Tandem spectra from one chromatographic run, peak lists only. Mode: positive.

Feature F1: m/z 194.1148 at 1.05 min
194.118 100
176.104 14
89.061 12
181.028 11
146.070 10
170.944 9
79.057 8
175.050 5

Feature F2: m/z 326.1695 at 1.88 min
326.167 100
280.166 34
83.055 22
107.042 16
171.071 15
265.151 15
93.043 14
262.148 14
220.116 14
286.283 13
282.169 13
264.083 11
285.290 11
116.987 10
220.877 9
177.002 8
173.118 6
319.145 5

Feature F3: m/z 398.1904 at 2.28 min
398.189 100
352.184 10
334.176 10
316.161 8
116.069 7
380.184 5
180.083 4
285.147 4
285.299 4
317.178 4
319.162 4
110.065 4
153.116 4
320.157 4
373.382 4
396.163 4
203.141 3
215.123 3
230.114 3
284.099 3
317.131 3
356.158 3
251.115 3
83.058 3
153.066 3
187.109 3
298.081 3
340.204 3
337.178 3
173.091 3
320.203 3
335.190 3
392.692 3
393.671 3
86.095 3
165.008 3

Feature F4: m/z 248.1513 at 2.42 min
248.151 100
225.090 73
229.202 37
240.141 24
155.118 14
230.201 8
226.093 7
227.152 6
113.067 6
197.125 5
120.057 5
104.063 4
119.048 3
182.027 3
197.092 3
195.120 3
217.094 3
161.109 3
225.997 3
95.071 2
218.117 2
202.071 2
115.104 2
186.032 2
159.026 2
164.039 2
205.072 2
153.067 2
132.051 2
156.124 2
159.106 2

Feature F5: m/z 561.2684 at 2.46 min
300.153 100
203.104 37
120.080 21
234.123 13
301.161 13
359.168 11
130.065 8
128.064 7
358.220 6
116.072 6
211.098 5
245.121 5
204.106 5
295.058 5
436.178 5
191.081 5
262.111 5
413.184 5
197.083 5
171.087 5
263.098 4
377.163 4
87.048 4
213.117 4
378.177 4
126.052 4
137.093 4
140.048 4
209.116 4
299.153 4
431.206 4
457.279 4
155.023 4
164.096 4
227.123 4
261.160 4

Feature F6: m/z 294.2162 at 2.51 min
294.219 100
107.049 64
206.118 60
277.193 24
124.075 23
285.061 23
223.145 19
149.056 15
262.125 14
241.110 13
100.074 12
129.100 12
164.069 12
264.184 11
149.025 11
107.095 10
91.052 9
207.127 9
208.000 9
85.083 9
222.147 9
150.100 9
206.074 9
121.080 8
196.136 8
228.117 8
247.091 8
265.144 8
288.955 8
94.075 8
144.860 8
275.120 8
224.150 8
273.096 8
173.088 7
288.148 7

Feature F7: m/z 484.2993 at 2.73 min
484.303 100
336.228 40
206.118 26
147.043 25
110.071 14
337.231 13
318.216 11
303.159 11
139.107 10
207.122 9
91.051 9
136.076 8
482.278 8
164.066 7
182.085 7
119.085 7
98.098 7
156.078 6
245.156 6
467.325 6
112.022 6
466.262 6
209.110 5
438.291 5
109.026 5
214.167 5
293.045 5
200.133 5
201.121 5
295.152 5
117.089 5
211.145 5
253.108 5
360.112 4
445.202 4
151.080 4

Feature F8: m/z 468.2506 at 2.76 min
468.254 100
344.172 89
285.159 66
211.123 45
345.176 31
156.076 31
212.128 27
225.135 23
286.166 17
110.071 17
343.166 15
210.117 14
209.107 12
269.129 12
196.099 11
466.290 11
271.138 10
166.088 10
120.080 9
270.132 8
245.139 8
94.064 7
226.146 7
184.111 7
193.078 7
195.095 6
272.146 6
182.086 6
238.142 5
223.130 5
241.061 5
194.082 5
164.069 5
208.106 5
117.137 4
200.094 4

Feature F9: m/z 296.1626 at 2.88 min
124.074 100
125.083 38
285.160 21
211.129 20
110.059 20
126.086 17
136.080 16
210.110 16
277.214 15
269.120 14
272.133 14
225.113 14
184.018 13
164.077 13
185.045 12
224.130 12
249.119 12
133.107 12
209.110 12
197.098 11
180.102 11
210.076 11
257.116 11
113.022 10
196.079 10
237.135 10
140.001 10
179.078 10
210.136 10
137.064 9
240.120 9
226.144 9
271.129 9
279.152 9
127.089 9
231.039 9

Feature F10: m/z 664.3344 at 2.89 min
664.334 100
416.183 14
343.167 12
417.186 8
372.196 7
205.097 5
325.154 5
284.138 4
371.165 4
225.129 4
359.157 3
620.339 3
371.198 3
166.081 3
341.142 3
398.172 3
344.174 3
370.172 3
192.102 2
291.168 2
210.123 2
495.269 2
164.066 2
192.064 2
358.173 2
250.102 2
313.159 2
299.138 2
418.183 2
251.124 2
396.266 2
540.264 2
148.077 2
108.070 2
235.120 2
285.153 2

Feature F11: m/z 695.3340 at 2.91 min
192.103 100
204.100 67
389.167 32
164.070 27
124.075 24
193.105 24
343.168 24
264.090 17
317.182 17
384.193 17
186.092 16
134.093 15
301.147 15
125.078 13
278.172 13
205.107 13
681.341 13
220.076 12
202.088 11
222.117 11
266.100 11
132.077 11
197.070 11
248.090 11
289.162 11
371.168 11
425.197 11
571.257 11
168.097 10
242.144 10
191.075 10
194.123 10
344.168 10
365.144 10
692.356 10
207.124 9

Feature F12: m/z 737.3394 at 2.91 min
343.168 100
250.107 75
232.092 27
469.162 23
447.179 20
591.323 18
166.084 17
375.188 17
612.254 16
344.164 14
446.194 13
251.106 12
322.093 12
180.100 11
735.356 11
276.088 11
172.077 10
383.157 10
148.076 9
301.163 9
444.210 9
132.079 8
248.065 8
737.342 8
269.129 8
582.253 8
425.164 7
461.217 7
239.128 7
306.099 7
358.178 7
192.099 7
342.162 7
594.254 7
488.185 6
246.124 6

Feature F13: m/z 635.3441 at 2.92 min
387.190 100
358.150 30
346.193 30
465.219 28
589.290 25
269.132 23
333.188 22
511.260 20
357.143 19
388.189 18
464.210 17
359.157 13
386.182 13
635.344 13
348.221 13
590.303 13
466.241 11
313.154 11
225.099 11
334.184 10
197.106 10
239.117 10
180.102 10
298.128 10
389.192 10
166.085 9
297.128 9
288.149 9
226.104 9
271.142 9
342.155 8
387.241 8
404.197 8
510.263 8
318.148 8
178.090 7

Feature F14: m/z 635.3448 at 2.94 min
387.191 100
589.305 37
510.261 31
346.188 30
358.153 29
388.192 23
464.219 22
465.229 19
299.139 18
590.303 17
511.267 17
269.131 17
270.129 15
271.144 12
211.146 12
359.153 12
239.113 11
313.157 11
225.103 10
297.122 10
211.117 10
406.207 10
333.188 9
466.227 9
512.266 8
357.140 8
148.075 8
347.191 8
253.128 8
591.308 7
239.134 7
332.177 7
339.141 7
210.105 6
255.115 6
635.341 6

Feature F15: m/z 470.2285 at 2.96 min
345.142 100
225.100 15
125.086 11
374.200 10
179.068 10
470.230 10
193.092 9
79.055 8
163.101 8
183.094 8
178.126 8
200.118 8
180.100 8
191.118 8
212.098 8
226.099 8
86.093 7
131.088 7
133.102 7
331.104 7
147.122 7
229.131 7
229.167 7
380.101 7
191.088 6
299.162 6
142.061 6
319.188 6
325.168 6
348.158 6
397.162 6
449.225 6
177.100 6
187.153 6
211.082 6
216.088 6

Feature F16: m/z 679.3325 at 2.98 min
192.102 100
343.164 38
301.154 32
389.172 25
367.165 24
357.183 19
492.252 19
264.086 18
204.101 16
385.172 13
133.087 13
297.159 12
321.160 11
164.076 11
124.074 11
554.249 11
591.313 11
178.089 10
302.157 10
390.172 10
307.144 10
371.165 9
193.101 9
225.133 8
132.079 8
211.126 8
327.172 8
222.105 8
355.165 8
358.180 8
209.110 7
309.162 7
317.189 7
429.172 7
430.171 7
384.167 7

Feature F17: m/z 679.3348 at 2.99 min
192.100 100
389.176 68
301.154 60
357.180 41
492.245 35
204.104 30
554.249 29
343.166 29
327.171 23
555.253 22
356.171 21
291.168 21
429.163 21
317.190 18
367.172 17
218.082 16
411.161 16
136.075 15
225.136 15
390.178 15
166.082 15
220.096 14
328.173 14
247.121 13
264.088 12
368.172 12
536.234 12
295.144 11
178.089 11
193.104 11
160.075 10
269.125 10
367.134 10
224.134 10
132.080 9
344.170 9

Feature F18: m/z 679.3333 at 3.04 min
192.101 100
301.153 44
389.166 40
343.165 32
357.180 22
367.167 22
554.248 18
166.085 17
317.182 16
264.087 15
220.097 13
429.163 12
266.102 12
178.084 11
297.156 11
204.094 11
194.115 9
224.133 9
385.181 9
291.176 9
327.164 9
164.073 9
344.166 9
345.148 9
355.167 9
283.147 8
605.325 8
492.243 8
302.156 8
490.229 8
210.110 7
225.137 7
390.174 7
284.144 7
429.194 7
258.104 7

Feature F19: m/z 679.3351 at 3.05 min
192.101 100
389.173 73
301.153 47
554.249 44
317.184 41
343.164 36
291.169 25
357.182 24
390.175 18
367.169 17
264.085 16
327.173 13
385.175 13
591.313 13
679.335 10
429.170 10
492.248 10
193.106 10
318.191 9
387.155 9
164.068 9
283.143 9
221.101 8
536.243 8
555.251 8
124.075 8
266.104 8
220.095 8
411.165 8
136.074 7
225.142 7
210.114 7
345.146 6
211.124 6
325.156 6
605.338 6

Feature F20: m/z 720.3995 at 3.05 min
720.395 100
343.167 35
148.076 21
472.247 21
166.085 18
150.092 14
591.320 12
325.156 12
211.123 11
210.109 10
359.153 10
371.188 10
341.147 9
191.081 9
344.174 8
473.249 8
342.159 8
310.153 8
428.248 8
357.173 7
358.169 7
596.318 7
238.131 7
249.135 7
291.169 7
224.131 7
370.169 7
382.178 7
426.247 7
239.146 6
327.138 6
312.174 6
340.164 6
120.080 5
182.075 5
266.124 5

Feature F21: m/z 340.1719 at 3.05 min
192.100 100
166.085 76
278.132 30
130.060 29
126.089 28
125.082 26
116.053 23
247.126 22
167.087 20
205.069 20
158.094 19
206.081 19
151.066 17
209.110 15
207.094 15
194.108 13
219.087 13
128.061 13
307.156 13
110.053 13
295.145 13
132.077 12
146.059 12
169.077 12
213.129 12
215.057 12
275.118 12
211.113 11
250.122 11
131.054 11
138.084 11
173.083 11
217.124 11
309.164 11
241.108 11
84.964 10

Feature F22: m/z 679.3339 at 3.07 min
192.101 100
389.173 42
301.154 39
357.178 35
367.163 31
554.249 29
291.170 27
317.187 25
343.166 23
204.102 21
132.079 17
124.075 17
302.159 14
429.164 14
264.086 13
283.142 13
327.170 13
411.155 12
193.110 12
220.096 10
344.177 10
385.173 10
164.068 9
266.102 9
309.163 9
249.140 8
390.171 8
358.183 8
247.116 8
166.084 7
225.139 7
237.138 7
222.116 7
555.263 7
209.108 7
223.123 6

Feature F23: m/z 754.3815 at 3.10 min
343.166 100
268.134 61
754.383 60
344.170 27
357.170 23
301.157 22
225.131 20
223.123 18
506.225 17
568.277 17
281.134 17
269.136 16
325.158 16
280.125 15
310.154 14
224.124 14
166.087 13
370.174 13
196.102 13
164.069 11
265.126 11
284.138 11
342.155 10
463.236 10
393.216 9
591.327 9
311.149 9
346.180 9
281.159 9
283.145 9
211.119 8
236.119 8
318.143 8
152.076 8
630.310 8
235.131 8

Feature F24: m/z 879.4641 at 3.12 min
631.313 100
879.466 85
508.247 53
507.233 45
632.315 38
375.193 34
448.224 33
434.208 26
506.227 25
343.165 21
177.055 14
376.204 14
390.217 12
283.145 11
315.169 10
316.177 10
180.100 9
435.214 9
374.186 8
314.177 8
351.082 8
449.223 7
633.311 7
225.134 7
356.178 7
500.272 7
192.101 6
494.225 6
342.152 6
462.230 6
284.135 6
393.181 6
445.213 6
703.339 6
292.093 6
559.281 6

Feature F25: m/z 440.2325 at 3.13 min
124.073 100
125.081 40
283.138 33
273.122 30
289.160 29
211.123 23
315.145 20
395.195 20
313.169 19
362.193 19
138.089 18
359.189 17
115.055 16
242.183 16
76.035 16
194.087 15
278.078 15
314.163 15
376.687 15
99.050 15
258.142 15
277.219 15
344.161 15
377.150 15
431.731 15
85.028 14
89.038 14
431.227 14
432.183 14
110.060 14
303.738 14
316.184 14
379.263 14
148.074 13
284.132 13
158.099 13

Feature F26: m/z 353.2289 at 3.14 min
353.232 100
351.213 13
259.204 12
267.069 12
331.140 11
130.058 11
180.080 10
275.164 10
189.119 10
194.083 10
123.080 9
231.085 9
233.177 9
240.139 9
309.137 9
293.172 8
167.080 8
313.143 8
154.102 7
226.140 7
139.108 7
164.060 7
347.131 6
351.166 6
202.130 6
106.072 6
223.086 6
194.046 5
289.024 5
348.404 5
332.152 4
259.110 4

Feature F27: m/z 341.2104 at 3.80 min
341.214 100
107.083 25
173.093 18
133.101 13
145.094 13
162.110 12
99.044 12
109.091 11
119.077 10
163.073 9
275.163 9
143.089 9
195.125 9
119.058 8
215.110 8
238.169 8
284.192 8
321.270 8
179.100 8
95.068 7
161.101 7
323.210 7
115.053 7
200.122 7
267.177 7
154.075 7
205.069 7
303.238 6
105.069 6
110.033 6
283.171 6
175.113 5
285.109 5
169.098 5
244.088 5
307.227 5

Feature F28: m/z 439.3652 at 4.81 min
439.363 100
158.093 13
116.068 12
142.944 8
285.049 8
175.113 7
151.114 7
135.129 7
161.131 7
203.177 6
157.105 6
422.324 6
322.300 6
79.052 5
122.109 5
335.180 5
353.196 5
201.161 5
216.179 5
242.195 5
325.218 5
356.204 5
409.242 5
421.302 5
336.337 5
112.086 4
334.160 4
275.112 4
97.994 4
247.169 4
340.225 4
105.103 3
130.096 3
329.200 3
266.065 3
403.359 3

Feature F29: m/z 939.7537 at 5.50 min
339.220 100
639.486 78
357.228 53
640.490 33
375.243 32
340.222 21
321.209 19
358.235 8
345.235 6
935.561 4
99.032 4
339.663 3
641.453 3
351.305 3
463.352 3
157.011 3
507.363 3
897.467 3
643.487 3
937.514 3
199.061 3
253.112 3
345.127 3
635.495 3
343.227 2
376.251 2
251.150 2
318.180 2
326.173 2
341.225 2
358.305 2
439.329 2
329.233 2
479.121 2
636.410 2
269.128 2

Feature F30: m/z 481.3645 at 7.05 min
481.365 100
133.097 6
119.088 5
234.216 4
181.074 4
193.045 4
139.070 4
173.131 3
245.072 3
95.081 3
255.080 3
417.220 3
219.171 3
421.311 3
479.315 3
153.989 2
342.952 2
424.187 2
235.157 2
237.113 2
92.947 2
437.088 2
479.221 2
354.141 2
359.990 2
454.328 2
479.269 2
362.985 2
476.279 2
419.260 1

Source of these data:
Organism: Homo sapiens
Acquired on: maXis
Material: feces
Clinical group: liver cirrhosis
Extract: methanol-water (1:1)
Method: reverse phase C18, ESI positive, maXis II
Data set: twin study
